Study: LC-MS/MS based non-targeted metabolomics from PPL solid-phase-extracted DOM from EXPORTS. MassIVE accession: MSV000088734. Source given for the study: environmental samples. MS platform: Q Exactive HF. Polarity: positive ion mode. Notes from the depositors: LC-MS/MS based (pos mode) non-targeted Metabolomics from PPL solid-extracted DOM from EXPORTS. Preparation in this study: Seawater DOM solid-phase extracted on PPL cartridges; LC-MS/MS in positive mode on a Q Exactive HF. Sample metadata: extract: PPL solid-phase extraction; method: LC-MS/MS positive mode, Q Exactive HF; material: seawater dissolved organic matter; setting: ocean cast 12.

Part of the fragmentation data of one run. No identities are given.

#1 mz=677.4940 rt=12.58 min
| MZ | Abund |
| :-: | :-: |
| 57.0706 | 7 |
| 74.0970 | 100 |
| 89.9352 | 5 |
| 92.9444 | 5 |
| 140.0893 | 6 |
| 205.1902 | 5 |
| 357.1476 | 12 |
| 422.1123 | 6 |
| 567.4349 | 6 |
| 677.4841 | 25 |

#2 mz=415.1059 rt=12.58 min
| MZ | Abund |
| :-: | :-: |
| 74.0970 | 4 |
| 80.9484 | 32 |
| 82.9455 | 14 |
| 90.9774 | 8 |
| 91.0580 | 5 |
| 216.8204 | 25 |
| 303.3351 | 10 |
| 344.9754 | 5 |
| 357.1471 | 100 |
| 398.1762 | 5 |

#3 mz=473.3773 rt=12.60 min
| MZ | Abund |
| :-: | :-: |
| 74.0971 | 100 |
| 80.9482 | 21 |
| 159.8342 | 6 |
| 357.1454 | 37 |
| 394.8638 | 7 |

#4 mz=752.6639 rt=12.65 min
| MZ | Abund |
| :-: | :-: |
| 80.9484 | 8 |
| 82.9451 | 8 |
| 90.9770 | 13 |
| 129.9870 | 5 |
| 158.9637 | 5 |
| 216.9222 | 9 |
| 226.9516 | 10 |
| 471.3925 | 62 |
| 500.2717 | 6 |
| 752.6637 | 100 |

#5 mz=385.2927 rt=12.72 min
| MZ | Abund |
| :-: | :-: |
| 52.9388 | 5 |
| 59.9960 | 5 |
| 159.9747 | 6 |
| 195.0991 | 5 |
| 221.8923 | 9 |
| 230.1221 | 5 |
| 385.2942 | 100 |

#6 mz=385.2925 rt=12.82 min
| MZ | Abund |
| :-: | :-: |
| 129.9873 | 5 |
| 152.1125 | 4 |
| 174.0775 | 5 |
| 325.9568 | 4 |
| 385.2929 | 100 |

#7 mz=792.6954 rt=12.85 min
| MZ | Abund |
| :-: | :-: |
| 80.9482 | 4 |
| 88.0751 | 5 |
| 216.9233 | 4 |
| 237.0814 | 5 |
| 354.0049 | 4 |
| 386.8248 | 4 |
| 511.4248 | 25 |
| 513.4393 | 27 |
| 681.4894 | 4 |
| 792.6948 | 100 |

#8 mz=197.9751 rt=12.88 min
| MZ | Abund |
| :-: | :-: |
| 62.9825 | 100 |
| 68.0077 | 5 |
| 85.9982 | 15 |
| 90.9772 | 10 |
| 129.9877 | 69 |
| 142.1592 | 50 |

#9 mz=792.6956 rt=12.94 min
| MZ | Abund |
| :-: | :-: |
| 82.9453 | 3 |
| 88.0752 | 5 |
| 219.0674 | 8 |
| 226.9505 | 3 |
| 255.9005 | 3 |
| 303.3370 | 3 |
| 350.1467 | 3 |
| 511.4238 | 26 |
| 513.4390 | 24 |
| 792.6948 | 100 |

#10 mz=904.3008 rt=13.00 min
| MZ | Abund |
| :-: | :-: |
| 145.9019 | 4 |
| 219.8732 | 14 |
| 339.3520 | 4 |
| 498.9020 | 4 |
| 659.1041 | 5 |
| 678.5984 | 4 |
| 698.1217 | 5 |
| 701.1580 | 100 |
| 713.1440 | 25 |
| 904.3008 | 88 |

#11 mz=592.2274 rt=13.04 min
| MZ | Abund |
| :-: | :-: |
| 57.0706 | 10 |
| 59.9714 | 6 |
| 74.0971 | 100 |
| 80.9477 | 5 |
| 303.3220 | 10 |
| 484.9588 | 6 |

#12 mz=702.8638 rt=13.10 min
| MZ | Abund |
| :-: | :-: |
| 74.0971 | 5 |
| 80.9484 | 8 |
| 90.9772 | 82 |
| 129.9875 | 20 |
| 158.9644 | 73 |
| 226.9515 | 100 |
| 265.9642 | 8 |
| 276.7240 | 5 |
| 303.3164 | 6 |
| 371.1621 | 23 |

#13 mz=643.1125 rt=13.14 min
| MZ | Abund |
| :-: | :-: |
| 74.0972 | 8 |
| 82.1034 | 5 |
| 90.9773 | 13 |
| 119.9312 | 6 |
| 220.2648 | 13 |
| 371.1628 | 100 |
| 439.1479 | 12 |

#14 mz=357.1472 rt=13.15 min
| MZ | Abund |
| :-: | :-: |
| 217.2762 | 16 |
| 303.3279 | 6 |
| 357.1474 | 100 |

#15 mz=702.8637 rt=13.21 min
| MZ | Abund |
| :-: | :-: |
| 80.9485 | 8 |
| 90.9772 | 72 |
| 129.9877 | 16 |
| 158.9642 | 68 |
| 226.9265 | 5 |
| 226.9514 | 100 |
| 303.3358 | 8 |
| 362.9266 | 7 |
| 371.1631 | 20 |
| 373.1661 | 5 |

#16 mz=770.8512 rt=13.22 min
| MZ | Abund |
| :-: | :-: |
| 90.9771 | 76 |
| 122.8551 | 7 |
| 129.9874 | 15 |
| 158.9638 | 56 |
| 210.1865 | 10 |
| 226.9518 | 100 |
| 303.3377 | 10 |
| 362.9274 | 12 |
| 371.1633 | 28 |
| 528.7368 | 6 |

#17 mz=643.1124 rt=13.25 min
| MZ | Abund |
| :-: | :-: |
| 74.0968 | 6 |
| 90.9773 | 10 |
| 107.0301 | 5 |
| 158.0483 | 4 |
| 303.3347 | 6 |
| 371.1630 | 100 |
| 439.1482 | 12 |

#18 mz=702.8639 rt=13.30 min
| MZ | Abund |
| :-: | :-: |
| 80.9486 | 5 |
| 89.0604 | 9 |
| 90.9772 | 80 |
| 129.9874 | 19 |
| 158.9642 | 55 |
| 197.9749 | 5 |
| 226.9519 | 100 |
| 265.9615 | 5 |
| 371.1624 | 23 |
| 373.1600 | 5 |

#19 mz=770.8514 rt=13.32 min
| MZ | Abund |
| :-: | :-: |
| 74.0965 | 6 |
| 90.9772 | 61 |
| 129.9879 | 14 |
| 158.9643 | 56 |
| 226.9519 | 100 |
| 265.9624 | 8 |
| 303.2973 | 6 |
| 303.3334 | 11 |
| 362.9238 | 8 |
| 371.1621 | 17 |

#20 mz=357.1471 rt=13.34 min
| MZ | Abund |
| :-: | :-: |
| 51.8129 | 4 |
| 54.6028 | 5 |
| 83.5381 | 5 |
| 170.5871 | 5 |
| 221.3550 | 12 |
| 357.1468 | 100 |

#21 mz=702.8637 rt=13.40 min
| MZ | Abund |
| :-: | :-: |
| 74.0967 | 8 |
| 80.9483 | 11 |
| 90.9771 | 86 |
| 129.9874 | 15 |
| 158.9641 | 63 |
| 226.9516 | 100 |
| 255.9347 | 6 |
| 294.9404 | 7 |
| 371.1612 | 17 |
| 439.1530 | 6 |

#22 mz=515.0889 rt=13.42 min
| MZ | Abund |
| :-: | :-: |
| 90.9770 | 11 |
| 142.9388 | 24 |
| 158.9642 | 5 |
| 216.8624 | 13 |
| 216.8884 | 9 |
| 232.8485 | 3 |
| 303.3242 | 5 |
| 311.1264 | 100 |
| 352.1534 | 6 |
| 379.1133 | 8 |

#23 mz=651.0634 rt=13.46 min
| MZ | Abund |
| :-: | :-: |
| 80.9484 | 4 |
| 90.9772 | 19 |
| 142.9387 | 18 |
| 158.9643 | 7 |
| 303.3356 | 5 |
| 311.0854 | 4 |
| 311.1264 | 100 |
| 352.1530 | 4 |
| 379.1129 | 24 |
| 447.0995 | 5 |

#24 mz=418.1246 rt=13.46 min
| MZ | Abund |
| :-: | :-: |
| 62.9823 | 25 |
| 129.9873 | 27 |
| 142.9385 | 61 |
| 226.2077 | 4 |
| 311.1263 | 100 |
| 352.1543 | 6 |

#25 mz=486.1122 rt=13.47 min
| MZ | Abund |
| :-: | :-: |
| 58.9788 | 3 |
| 62.9825 | 12 |
| 90.9771 | 6 |
| 129.9877 | 17 |
| 142.9387 | 40 |
| 303.3182 | 10 |
| 311.0854 | 6 |
| 311.1263 | 100 |
| 352.1526 | 5 |
| 479.7921 | 4 |

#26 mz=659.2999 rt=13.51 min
| MZ | Abund |
| :-: | :-: |
| 77.0964 | 5 |
| 142.9390 | 23 |
| 217.8078 | 24 |
| 311.1263 | 34 |
| 371.1624 | 100 |
| 412.1904 | 7 |
| 462.8388 | 5 |

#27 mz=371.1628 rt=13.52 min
| MZ | Abund |
| :-: | :-: |
| 52.0210 | 1 |
| 80.9484 | 3 |
| 82.9454 | 11 |
| 142.9383 | 6 |
| 303.3166 | 1 |
| 311.1263 | 12 |
| 313.1266 | 1 |
| 344.2712 | 1 |
| 352.1513 | 1 |
| 371.1627 | 100 |

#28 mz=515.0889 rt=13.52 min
| MZ | Abund |
| :-: | :-: |
| 90.9770 | 11 |
| 142.9383 | 23 |
| 216.8745 | 14 |
| 303.3332 | 4 |
| 311.1262 | 100 |
| 352.1529 | 4 |
| 379.1139 | 7 |

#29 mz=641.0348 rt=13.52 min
| MZ | Abund |
| :-: | :-: |
| 64.9780 | 5 |
| 80.9484 | 20 |
| 90.9771 | 17 |
| 142.9391 | 15 |
| 158.9643 | 5 |
| 183.9706 | 4 |
| 217.1953 | 5 |
| 303.3207 | 8 |
| 311.1265 | 100 |
| 379.1148 | 11 |

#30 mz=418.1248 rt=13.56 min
| MZ | Abund |
| :-: | :-: |
| 62.9824 | 19 |
| 74.0971 | 6 |
| 129.9878 | 21 |
| 134.9955 | 5 |
| 142.9388 | 54 |
| 191.8513 | 6 |
| 214.0570 | 5 |
| 303.3198 | 9 |
| 311.1264 | 100 |
| 352.1556 | 6 |

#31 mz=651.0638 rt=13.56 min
| MZ | Abund |
| :-: | :-: |
| 50.0040 | 3 |
| 74.0969 | 7 |
| 90.9772 | 24 |
| 142.0327 | 4 |
| 142.9382 | 19 |
| 158.9637 | 10 |
| 311.1262 | 100 |
| 352.1541 | 6 |
| 379.1134 | 23 |
| 447.0995 | 7 |

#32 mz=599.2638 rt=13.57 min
| MZ | Abund |
| :-: | :-: |
| 65.0745 | 3 |
| 142.9386 | 52 |
| 156.0067 | 4 |
| 191.8062 | 3 |
| 311.0856 | 5 |
| 311.1263 | 100 |
| 352.1501 | 4 |
| 356.2400 | 3 |

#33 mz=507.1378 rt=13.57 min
| MZ | Abund |
| :-: | :-: |
| 82.9454 | 4 |
| 90.9772 | 5 |
| 142.9384 | 6 |
| 217.2453 | 10 |
| 303.3290 | 5 |
| 311.1271 | 11 |
| 371.1626 | 100 |
| 371.2160 | 4 |
| 412.1907 | 5 |

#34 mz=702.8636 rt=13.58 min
| MZ | Abund |
| :-: | :-: |
| 74.0970 | 17 |
| 90.9771 | 75 |
| 129.9878 | 16 |
| 158.9642 | 55 |
| 225.1290 | 8 |
| 226.9517 | 100 |
| 255.9331 | 5 |
| 265.9621 | 6 |
| 362.9264 | 5 |
| 371.1625 | 17 |

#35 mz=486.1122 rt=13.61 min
| MZ | Abund |
| :-: | :-: |
| 62.9824 | 17 |
| 129.1373 | 6 |
| 129.9877 | 24 |
| 142.9386 | 49 |
| 176.9433 | 5 |
| 216.9710 | 31 |
| 303.3287 | 11 |
| 311.1268 | 100 |
| 322.0260 | 6 |
| 338.6808 | 6 |

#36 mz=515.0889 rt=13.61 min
| MZ | Abund |
| :-: | :-: |
| 90.9772 | 13 |
| 142.9388 | 23 |
| 158.9640 | 4 |
| 216.8703 | 18 |
| 216.8957 | 4 |
| 303.3235 | 6 |
| 311.0851 | 5 |
| 311.1263 | 100 |
| 352.1542 | 4 |
| 379.1135 | 8 |

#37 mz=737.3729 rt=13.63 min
| MZ | Abund |
| :-: | :-: |
| 57.0707 | 6 |
| 74.0970 | 33 |
| 75.1004 | 4 |
| 81.9284 | 5 |
| 151.8130 | 3 |
| 200.7921 | 3 |
| 268.7798 | 3 |
| 471.0972 | 3 |
| 617.4233 | 23 |
| 737.3733 | 100 |

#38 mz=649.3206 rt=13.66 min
| MZ | Abund |
| :-: | :-: |
| 106.0538 | 3 |
| 142.9379 | 5 |
| 154.1229 | 6 |
| 186.1496 | 9 |
| 295.2989 | 3 |
| 307.3474 | 3 |
| 370.7599 | 4 |
| 502.1248 | 3 |
| 529.3745 | 24 |
| 649.3226 | 100 |

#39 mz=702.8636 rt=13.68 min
| MZ | Abund |
| :-: | :-: |
| 74.0973 | 8 |
| 80.9484 | 4 |
| 90.9772 | 64 |
| 129.9880 | 13 |
| 158.9641 | 54 |
| 226.9515 | 100 |
| 303.3295 | 6 |
| 321.1600 | 4 |
| 371.1633 | 12 |
| 553.9388 | 4 |

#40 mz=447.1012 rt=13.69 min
| MZ | Abund |
| :-: | :-: |
| 89.9659 | 3 |
| 90.9771 | 13 |
| 125.8434 | 3 |
| 142.9387 | 45 |
| 311.1261 | 100 |
| 352.1530 | 5 |

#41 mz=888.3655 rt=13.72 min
| MZ | Abund |
| :-: | :-: |
| 74.0971 | 100 |
| 90.9769 | 10 |
| 129.9877 | 10 |
| 216.9238 | 7 |
| 226.9518 | 10 |
| 255.9373 | 6 |
| 283.1162 | 6 |
| 303.3196 | 6 |
| 624.6649 | 6 |
| 755.8752 | 7 |

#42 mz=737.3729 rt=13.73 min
| MZ | Abund |
| :-: | :-: |
| 74.0971 | 26 |
| 81.9287 | 4 |
| 162.1562 | 3 |
| 288.3604 | 3 |
| 303.3063 | 4 |
| 303.3396 | 5 |
| 322.3981 | 2 |
| 617.4232 | 24 |
| 737.3733 | 100 |

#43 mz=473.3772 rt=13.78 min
| MZ | Abund |
| :-: | :-: |
| 57.0704 | 6 |
| 74.0970 | 100 |
| 90.9772 | 7 |
| 355.1522 | 9 |

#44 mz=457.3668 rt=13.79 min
| MZ | Abund |
| :-: | :-: |
| 57.0707 | 11 |
| 74.0970 | 100 |
| 166.0676 | 3 |
| 303.3277 | 9 |
| 408.7388 | 3 |

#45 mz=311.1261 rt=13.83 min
| MZ | Abund |
| :-: | :-: |
| 61.0499 | 4 |
| 101.0463 | 4 |
| 124.9121 | 4 |
| 142.9386 | 100 |
| 303.3324 | 12 |
| 311.1267 | 49 |

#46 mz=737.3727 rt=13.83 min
| MZ | Abund |
| :-: | :-: |
| 57.0707 | 2 |
| 74.0968 | 14 |
| 150.1757 | 3 |
| 254.9688 | 3 |
| 362.3687 | 3 |
| 470.7797 | 3 |
| 577.9528 | 3 |
| 617.4225 | 18 |
| 737.3725 | 100 |

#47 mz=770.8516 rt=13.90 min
| MZ | Abund |
| :-: | :-: |
| 86.0076 | 5 |
| 90.9772 | 59 |
| 129.9875 | 17 |
| 158.9643 | 57 |
| 226.9514 | 100 |
| 265.9615 | 6 |
| 355.1497 | 7 |
| 362.9257 | 10 |
| 371.1613 | 14 |
| 702.9817 | 5 |

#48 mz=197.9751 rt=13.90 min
| MZ | Abund |
| :-: | :-: |
| 62.9824 | 100 |
| 69.0705 | 4 |
| 76.9501 | 4 |
| 83.0861 | 4 |
| 85.9983 | 14 |
| 90.9770 | 10 |
| 103.1431 | 4 |
| 129.9878 | 74 |
| 142.1593 | 36 |
| 154.8846 | 4 |

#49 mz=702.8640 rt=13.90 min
| MZ | Abund |
| :-: | :-: |
| 80.9484 | 4 |
| 90.9772 | 66 |
| 129.9877 | 14 |
| 139.0437 | 3 |
| 158.9641 | 62 |
| 226.9514 | 100 |
| 301.3513 | 3 |
| 355.1514 | 8 |
| 362.9259 | 5 |
| 371.1646 | 16 |

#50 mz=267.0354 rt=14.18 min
| MZ | Abund |
| :-: | :-: |
| 73.0474 | 100 |
| 91.0579 | 92 |
| 225.0423 | 7 |
| 227.0227 | 10 |
| 229.0015 | 39 |
| 247.0121 | 6 |
| 251.0035 | 7 |
| 252.9832 | 30 |
| 265.0201 | 21 |
| 267.0348 | 23 |

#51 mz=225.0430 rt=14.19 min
| MZ | Abund |
| :-: | :-: |
| 79.8783 | 5 |
| 91.0580 | 7 |
| 150.1026 | 6 |
| 165.0770 | 12 |
| 225.0422 | 100 |

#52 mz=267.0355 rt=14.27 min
| MZ | Abund |
| :-: | :-: |
| 73.0474 | 100 |
| 91.0579 | 96 |
| 211.0272 | 6 |
| 225.0432 | 6 |
| 227.0223 | 11 |
| 229.0015 | 36 |
| 251.0034 | 7 |
| 252.9834 | 27 |
| 265.0192 | 21 |
| 267.0350 | 21 |

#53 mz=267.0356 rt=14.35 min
| MZ | Abund |
| :-: | :-: |
| 73.0474 | 100 |
| 91.0579 | 93 |
| 211.0276 | 7 |
| 225.0431 | 7 |
| 227.0228 | 10 |
| 229.0015 | 41 |
| 251.0054 | 9 |
| 252.9834 | 29 |
| 265.0198 | 25 |
| 267.0352 | 20 |

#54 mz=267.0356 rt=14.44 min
| MZ | Abund |
| :-: | :-: |
| 73.0475 | 100 |
| 91.0579 | 98 |
| 211.0286 | 6 |
| 227.0226 | 9 |
| 229.0018 | 40 |
| 247.0122 | 6 |
| 251.0040 | 9 |
| 252.9838 | 27 |
| 265.0203 | 22 |
| 267.0354 | 22 |

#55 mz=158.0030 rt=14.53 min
| MZ | Abund |
| :-: | :-: |
| 72.0815 | 5 |
| 78.9977 | 17 |
| 97.0081 | 31 |
| 100.0760 | 3 |
| 106.9924 | 40 |
| 113.0603 | 4 |
| 116.0708 | 3 |
| 125.0027 | 100 |
| 148.0187 | 6 |

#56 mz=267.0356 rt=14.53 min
| MZ | Abund |
| :-: | :-: |
| 73.0475 | 100 |
| 91.0579 | 91 |
| 227.0223 | 12 |
| 229.0018 | 38 |
| 247.0127 | 6 |
| 248.9895 | 7 |
| 251.0048 | 7 |
| 252.9833 | 28 |
| 265.0198 | 23 |
| 267.0350 | 19 |

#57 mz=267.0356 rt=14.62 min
| MZ | Abund |
| :-: | :-: |
| 67.9356 | 20 |
| 73.0475 | 89 |
| 91.0578 | 100 |
| 203.8814 | 18 |
| 219.8763 | 18 |
| 220.8815 | 13 |
| 229.0020 | 39 |
| 252.9838 | 28 |
| 265.0200 | 20 |
| 267.0324 | 17 |

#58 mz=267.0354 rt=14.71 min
| MZ | Abund |
| :-: | :-: |
| 73.0474 | 100 |
| 91.0579 | 94 |
| 211.0276 | 6 |
| 227.0226 | 11 |
| 229.0015 | 35 |
| 247.0125 | 6 |
| 251.0051 | 8 |
| 252.9834 | 27 |
| 265.0197 | 23 |
| 267.0351 | 20 |

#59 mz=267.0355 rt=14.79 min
| MZ | Abund |
| :-: | :-: |
| 73.0474 | 100 |
| 91.0579 | 84 |
| 225.0427 | 6 |
| 227.0223 | 10 |
| 229.0017 | 35 |
| 247.0125 | 5 |
| 251.0051 | 8 |
| 252.9835 | 27 |
| 265.0197 | 21 |
| 267.0354 | 20 |

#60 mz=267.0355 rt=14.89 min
| MZ | Abund |
| :-: | :-: |
| 73.0475 | 100 |
| 91.0579 | 94 |
| 211.0274 | 7 |
| 225.0432 | 6 |
| 227.0225 | 12 |
| 229.0017 | 38 |
| 251.0048 | 8 |
| 252.9834 | 27 |
| 265.0197 | 21 |
| 267.0351 | 23 |
